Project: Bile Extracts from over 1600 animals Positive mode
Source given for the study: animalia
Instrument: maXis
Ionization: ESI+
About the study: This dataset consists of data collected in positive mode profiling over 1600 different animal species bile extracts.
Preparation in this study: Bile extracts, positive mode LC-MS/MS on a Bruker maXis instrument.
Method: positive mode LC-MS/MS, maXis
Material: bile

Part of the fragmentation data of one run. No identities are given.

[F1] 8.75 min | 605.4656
{"data": {"109.109": 6, "149.131": 8, "159.104": 6, "174.955": 9, "184.886": 8, "184.976": 6, "200.950": 67, "269.177": 7, "301.226": 7, "321.243": 7, "336.918": 9, "459.385": 6, "603.454": 32, "605.467": 100}}

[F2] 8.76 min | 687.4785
{"data": {"158.958": 4, "184.071": 38, "185.072": 3, "200.952": 4, "216.933": 3, "349.153": 6, "349.194": 26, "350.206": 6, "405.228": 7, "406.231": 4, "617.490": 4, "684.509": 4, "685.434": 8, "687.477": 100}}

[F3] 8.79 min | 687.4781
{"data": {"106.964": 5, "184.035": 5, "184.071": 100, "200.953": 12, "225.107": 6, "226.948": 6, "349.198": 19, "405.209": 4, "617.400": 6, "618.461": 5, "684.504": 5, "685.428": 21, "685.495": 9, "687.488": 45}}

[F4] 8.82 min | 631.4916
{"data": {"97.098": 5, "158.961": 11, "221.135": 5, "226.951": 35, "294.854": 5, "317.169": 9, "321.249": 6, "373.207": 5, "377.267": 6, "565.401": 4, "628.406": 6, "628.462": 8, "629.432": 30, "631.485": 100}}

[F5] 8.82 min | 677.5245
{"data": {"158.966": 9, "184.070": 99, "200.950": 100, "226.950": 9, "270.974": 6, "336.919": 17, "404.909": 8, "606.475": 27, "607.471": 10, "674.479": 8, "674.519": 9, "675.412": 11, "675.517": 30, "677.525": 55}}

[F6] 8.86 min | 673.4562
{"data": {"181.160": 7, "184.072": 51, "200.952": 100, "216.926": 7, "226.956": 9, "290.244": 8, "334.205": 6, "337.230": 8, "338.240": 7, "603.478": 7, "605.477": 59, "606.482": 19, "671.491": 39, "673.454": 17}}

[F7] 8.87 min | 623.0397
{"data": {"158.968": 16, "216.916": 17, "226.948": 26, "331.948": 27, "351.948": 16, "393.965": 46, "413.973": 36, "415.965": 22, "455.984": 31, "457.989": 18, "477.994": 38, "540.001": 92, "558.020": 35, "623.034": 100}}

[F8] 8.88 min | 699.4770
{"data": {"135.000": 8, "158.964": 18, "200.952": 17, "226.952": 48, "264.261": 8, "362.923": 9, "514.453": 7, "631.368": 7, "631.493": 100, "632.422": 11, "632.486": 30, "633.493": 12, "696.489": 7, "697.520": 10}}

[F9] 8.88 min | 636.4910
{"data": {"158.961": 38, "200.947": 21, "226.953": 100, "283.270": 11, "285.236": 12, "294.862": 13, "323.218": 32, "351.246": 32, "379.236": 15, "407.280": 15, "633.462": 31, "633.509": 39, "634.500": 22, "636.499": 83}}

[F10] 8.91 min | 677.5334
{"data": {"158.956": 7, "184.072": 68, "185.075": 7, "200.950": 100, "226.935": 6, "252.870": 6, "268.939": 9, "270.987": 12, "336.926": 14, "339.232": 17, "340.256": 7, "675.396": 9, "675.504": 41, "677.531": 75}}

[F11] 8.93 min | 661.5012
{"data": {"158.965": 5, "184.888": 5, "200.958": 10, "226.956": 4, "252.868": 8, "320.868": 5, "323.221": 26, "324.207": 5, "324.880": 4, "351.202": 5, "351.250": 10, "659.441": 6, "659.494": 10, "661.502": 100}}

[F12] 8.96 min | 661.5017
{"data": {"135.116": 9, "200.954": 12, "252.850": 10, "252.880": 17, "253.870": 11, "301.184": 10, "320.853": 8, "323.222": 15, "349.235": 10, "379.248": 12, "386.872": 10, "658.500": 14, "659.487": 29, "661.498": 100}}

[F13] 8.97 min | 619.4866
{"data": {"158.966": 24, "204.973": 22, "289.954": 17, "393.969": 38, "455.995": 40, "468.355": 41, "475.953": 21, "475.992": 39, "477.986": 64, "539.987": 100, "558.012": 60, "617.453": 30, "617.480": 39, "619.491": 75}}

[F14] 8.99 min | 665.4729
{"data": {"135.000": 6, "158.965": 23, "190.919": 9, "200.951": 38, "204.110": 9, "226.949": 29, "256.906": 6, "622.013": 5, "647.468": 6, "661.504": 7, "662.510": 17, "663.461": 25, "663.516": 32, "665.471": 100}}

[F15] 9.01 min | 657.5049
{"data": {"158.962": 9, "184.888": 8, "200.954": 14, "216.920": 13, "220.174": 7, "221.119": 5, "226.908": 5, "226.947": 9, "319.217": 11, "339.279": 5, "375.261": 17, "655.436": 8, "655.492": 9, "657.497": 100}}

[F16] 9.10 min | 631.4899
{"data": {"107.969": 7, "158.959": 25, "200.945": 14, "216.917": 16, "226.952": 100, "293.214": 10, "294.931": 10, "313.272": 9, "317.205": 29, "319.212": 8, "585.527": 8, "628.508": 8, "629.467": 94, "631.482": 92}}

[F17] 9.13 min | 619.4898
{"data": {"252.880": 15, "289.950": 16, "393.967": 30, "411.994": 15, "413.982": 31, "415.964": 27, "455.972": 14, "455.995": 16, "475.996": 22, "477.999": 36, "493.962": 15, "540.008": 100, "558.011": 28, "617.482": 34}}

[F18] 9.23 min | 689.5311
{"data": {"216.923": 1, "226.950": 1, "339.275": 1, "351.249": 15, "352.250": 3, "353.266": 1, "407.222": 1, "407.272": 4, "408.283": 1, "633.510": 1, "686.547": 1, "687.468": 1, "687.528": 2, "689.531": 100}}

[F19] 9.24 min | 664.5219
{"data": {"158.964": 13, "226.957": 19, "304.243": 7, "323.209": 10, "351.246": 66, "352.231": 16, "407.274": 25, "409.279": 7, "660.504": 7, "661.411": 21, "661.520": 66, "662.475": 15, "662.525": 21, "664.521": 100}}

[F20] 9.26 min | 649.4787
{"data": {"158.964": 7, "200.942": 6, "204.106": 11, "226.958": 5, "339.283": 4, "355.214": 5, "468.355": 21, "469.339": 14, "469.374": 5, "619.446": 4, "646.506": 9, "647.395": 6, "647.524": 31, "649.484": 100}}

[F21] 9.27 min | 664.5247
{"data": {"158.963": 41, "200.953": 53, "226.941": 53, "311.288": 20, "313.271": 24, "351.208": 15, "351.251": 100, "352.246": 25, "379.251": 20, "407.267": 30, "660.525": 21, "661.445": 24, "661.519": 87, "662.507": 46}}

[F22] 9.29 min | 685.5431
{"data": {"158.967": 23, "200.951": 24, "202.959": 24, "216.918": 82, "218.928": 26, "226.949": 56, "261.967": 19, "299.253": 19, "310.896": 20, "351.230": 37, "559.441": 20, "682.532": 22, "683.536": 44, "685.536": 100}}

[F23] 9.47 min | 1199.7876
{"data": {"226.945": 5, "362.900": 2, "430.863": 2, "430.951": 1, "613.333": 1, "718.863": 1, "727.103": 1, "788.872": 1, "1197.750": 7, "1199.787": 100}}

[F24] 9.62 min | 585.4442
{"data": {"158.964": 100, "175.953": 30, "200.952": 81, "226.949": 69, "244.048": 27, "244.969": 26, "529.386": 59}}

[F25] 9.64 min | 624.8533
{"data": {"158.966": 9, "200.947": 5, "216.927": 9, "226.948": 10, "340.359": 5, "393.973": 4, "413.963": 5, "475.992": 4, "494.002": 4, "540.002": 13, "541.014": 5, "558.001": 5, "622.027": 100, "623.036": 24}}

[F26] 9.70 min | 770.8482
{"data": {"158.962": 17, "160.962": 2, "175.035": 2, "200.943": 3, "216.923": 4, "226.951": 100, "227.949": 3, "294.947": 4, "299.110": 2, "326.920": 2, "362.921": 12, "378.912": 2, "429.116": 2, "430.900": 4}}

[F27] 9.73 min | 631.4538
{"data": {"158.959": 22, "226.951": 43, "247.015": 3, "273.179": 4, "294.905": 6, "563.032": 4, "563.462": 100, "564.392": 8, "564.466": 40, "565.433": 5, "565.483": 11, "629.419": 3, "629.530": 6, "629.583": 4}}

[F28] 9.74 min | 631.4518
{"data": {"149.131": 2, "158.968": 8, "226.953": 41, "273.159": 3, "294.935": 2, "302.217": 4, "305.184": 3, "563.325": 5, "563.465": 100, "564.283": 2, "564.474": 28, "565.469": 12, "566.482": 2, "629.535": 3}}

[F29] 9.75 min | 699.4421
{"data": {"158.965": 31, "163.038": 3, "216.919": 4, "226.952": 64, "313.274": 3, "368.277": 3, "481.861": 3, "563.354": 9, "563.470": 100, "564.439": 32, "564.468": 30, "565.467": 18}}

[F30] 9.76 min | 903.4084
{"data": {"158.963": 45, "167.056": 3, "201.054": 2, "226.951": 100, "227.922": 3, "294.898": 4, "294.942": 10, "326.201": 2, "362.920": 10, "430.905": 4, "498.907": 2, "521.360": 2, "563.463": 7, "564.475": 3}}

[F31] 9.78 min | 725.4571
{"data": {"158.961": 2, "226.954": 2, "589.348": 2, "589.481": 38, "590.382": 2, "590.485": 15, "591.478": 3, "685.262": 3, "685.304": 4, "685.431": 100, "686.302": 3, "686.437": 50, "687.444": 9, "703.444": 1}}

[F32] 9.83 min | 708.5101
{"data": {"158.962": 8, "200.956": 25, "383.149": 8, "439.203": 35, "495.261": 100, "496.265": 48, "551.327": 89, "552.326": 42, "607.389": 84, "608.391": 47, "609.400": 12, "663.459": 69, "664.460": 25, "705.522": 12}}

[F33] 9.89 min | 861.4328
{"data": {"135.002": 2, "154.828": 4, "158.962": 42, "198.094": 3, "198.128": 11, "199.096": 3, "226.882": 3, "226.950": 100, "227.956": 4, "234.916": 2, "294.913": 3, "294.947": 4, "859.589": 3, "859.671": 2}}

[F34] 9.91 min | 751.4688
{"data": {"158.970": 10, "216.922": 7, "551.326": 6, "615.349": 6, "615.492": 100, "616.497": 41, "617.501": 8, "685.418": 41, "686.416": 13, "709.386": 5, "710.345": 5}}

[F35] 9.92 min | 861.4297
{"data": {"158.964": 41, "184.885": 4, "196.165": 5, "198.124": 18, "216.922": 5, "226.898": 6, "226.949": 100, "362.927": 7, "372.818": 5, "420.892": 4, "430.914": 6, "540.479": 4, "615.502": 4, "795.538": 5}}

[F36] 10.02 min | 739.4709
{"data": {"134.998": 8, "158.964": 10, "200.951": 10, "226.947": 8, "301.211": 13, "327.224": 9, "603.380": 12, "603.497": 100, "604.492": 31, "605.508": 12, "606.483": 7, "615.479": 7, "685.439": 10, "739.468": 9}}

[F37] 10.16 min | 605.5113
{"data": {"135.008": 3, "200.952": 39, "226.943": 7, "313.276": 3, "319.211": 3, "336.895": 4, "336.937": 3, "341.163": 3, "404.925": 3, "603.391": 4, "603.474": 8, "605.513": 100}}

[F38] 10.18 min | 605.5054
{"data": {"158.964": 4, "200.947": 28, "201.956": 3, "226.948": 6, "230.979": 3, "277.135": 3, "314.283": 3, "483.308": 3, "602.541": 3, "603.395": 4, "603.498": 5, "605.507": 100}}

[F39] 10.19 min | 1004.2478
{"data": {"158.960": 12, "200.957": 9, "216.918": 11, "226.950": 100, "294.921": 6, "295.930": 6, "352.890": 6, "357.081": 6, "362.926": 21, "430.916": 7, "437.195": 9, "566.890": 9, "598.856": 6, "1004.242": 45}}

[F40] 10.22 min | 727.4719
{"data": {"155.997": 2, "158.968": 4, "226.954": 3, "591.329": 3, "591.382": 5, "591.495": 100, "592.426": 7, "592.500": 28, "593.448": 3, "593.502": 6, "594.526": 2, "685.428": 21, "686.441": 13, "687.445": 5}}

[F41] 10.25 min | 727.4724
{"data": {"134.018": 4, "135.002": 15, "158.966": 10, "189.078": 6, "301.227": 5, "591.359": 10, "591.495": 100, "592.503": 47, "593.487": 9, "685.221": 4, "685.283": 6, "685.438": 56, "686.422": 21, "687.452": 5}}

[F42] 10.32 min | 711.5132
{"data": {"327.225": 5, "495.272": 1, "496.280": 2, "643.315": 2, "643.367": 2, "643.523": 100, "644.528": 36, "645.169": 1, "645.381": 1, "645.532": 11, "646.539": 2}}

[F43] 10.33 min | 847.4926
{"data": {"158.964": 100, "200.950": 4, "226.948": 66, "285.145": 7, "643.428": 5, "643.527": 26, "644.451": 6, "644.535": 10, "645.507": 4, "645.547": 5}}

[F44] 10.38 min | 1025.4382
{"data": {"158.919": 2, "158.961": 16, "226.869": 2, "226.950": 100, "227.951": 5, "270.981": 3, "294.941": 17, "362.922": 9, "365.257": 3, "430.875": 2, "430.924": 4, "772.733": 2}}

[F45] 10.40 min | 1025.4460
{"data": {"123.117": 2, "158.964": 14, "164.923": 2, "200.952": 2, "226.952": 100, "227.944": 3, "268.989": 2, "294.941": 11, "362.923": 10, "363.284": 2, "364.302": 2, "430.896": 2, "430.929": 2, "955.740": 2}}

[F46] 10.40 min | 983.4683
{"data": {"158.934": 6, "158.962": 42, "190.020": 5, "226.872": 3, "226.900": 4, "226.950": 100, "294.897": 4, "294.932": 11, "362.925": 7, "980.680": 3}}

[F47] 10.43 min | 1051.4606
{"data": {"158.965": 17, "216.920": 5, "226.952": 100, "294.936": 12, "295.941": 5, "362.932": 13, "430.904": 7, "474.901": 3, "664.475": 3, "851.539": 3}}

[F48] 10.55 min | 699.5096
{"data": {"158.915": 5, "158.963": 35, "226.950": 100, "270.983": 7, "294.933": 9, "301.207": 4, "362.930": 11, "631.389": 4, "631.520": 40, "632.521": 27, "633.525": 5, "634.461": 4}}

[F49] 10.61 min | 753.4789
{"data": {"216.922": 11, "226.960": 8, "617.511": 59, "618.520": 32, "687.408": 6, "709.235": 12, "709.378": 100, "710.380": 67, "711.374": 76, "712.302": 10, "712.374": 33, "713.385": 11, "750.406": 10, "751.419": 6}}

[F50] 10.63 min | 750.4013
{"data": {"135.000": 7, "158.964": 5, "216.922": 5, "226.949": 14, "270.965": 6, "617.514": 15, "693.348": 8, "709.384": 100, "710.377": 59, "711.196": 5, "711.381": 55, "712.346": 4, "712.397": 14, "750.396": 7}}

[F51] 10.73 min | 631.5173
{"data": {"158.864": 2, "158.935": 4, "158.963": 55, "226.949": 100, "262.255": 2, "288.907": 2, "294.938": 6, "362.921": 10, "631.517": 3}}

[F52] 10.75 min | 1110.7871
{"data": {"158.966": 15, "226.921": 18, "226.950": 100, "294.941": 15, "362.929": 62, "363.917": 12, "430.830": 8, "430.905": 58, "431.928": 9, "498.908": 29, "566.882": 33, "634.869": 11, "702.832": 10, "702.872": 13}}

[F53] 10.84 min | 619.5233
{"data": {"125.988": 21, "200.948": 24, "226.944": 26, "310.956": 23, "346.009": 22, "393.951": 26, "415.960": 25, "455.990": 26, "475.988": 36, "478.000": 21, "539.940": 22, "540.007": 100, "540.988": 25, "558.019": 44}}

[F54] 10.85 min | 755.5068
{"data": {"115.023": 5, "129.986": 4, "158.961": 9, "226.934": 4, "269.098": 4, "336.913": 5, "494.496": 5, "503.331": 4, "619.526": 100, "620.532": 46, "621.438": 5, "621.543": 17, "622.532": 5, "711.375": 8}}

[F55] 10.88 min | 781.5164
{"data": {"158.965": 10, "367.159": 3, "372.967": 3, "478.511": 3, "642.589": 3, "645.371": 5, "645.412": 7, "645.545": 100, "646.343": 3, "646.448": 5, "646.532": 36, "647.527": 11, "647.551": 12, "648.554": 4}}

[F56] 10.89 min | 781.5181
{"data": {"158.962": 4, "183.022": 3, "226.951": 5, "643.560": 2, "645.169": 3, "645.389": 9, "645.538": 100, "646.409": 4, "646.462": 10, "646.543": 62, "647.460": 3, "647.493": 3, "647.534": 10, "647.563": 10}}

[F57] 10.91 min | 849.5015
{"data": {"134.977": 4, "158.965": 100, "200.957": 7, "226.948": 54, "227.951": 4, "284.974": 4, "362.914": 5, "452.847": 3, "645.431": 3, "645.494": 7, "645.545": 32, "646.527": 5}}

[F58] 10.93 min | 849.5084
{"data": {"158.962": 100, "181.052": 6, "200.955": 6, "226.890": 7, "226.948": 61, "336.931": 6, "362.917": 7, "404.928": 6, "513.262": 6, "645.538": 10, "645.573": 17, "646.501": 6, "646.559": 14, "647.545": 8}}

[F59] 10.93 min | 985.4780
{"data": {"158.963": 30, "200.949": 4, "216.926": 2, "226.906": 8, "226.949": 100, "227.958": 5, "270.976": 3, "294.941": 13, "350.092": 3, "362.915": 4, "367.192": 2, "430.948": 2, "850.678": 3, "851.670": 2}}

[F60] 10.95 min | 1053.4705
{"data": {"158.012": 2, "158.965": 9, "200.950": 3, "216.969": 3, "218.922": 2, "226.951": 100, "227.951": 4, "294.926": 8, "294.948": 10, "354.888": 3, "362.930": 19, "404.989": 3, "430.919": 10, "498.847": 2}}
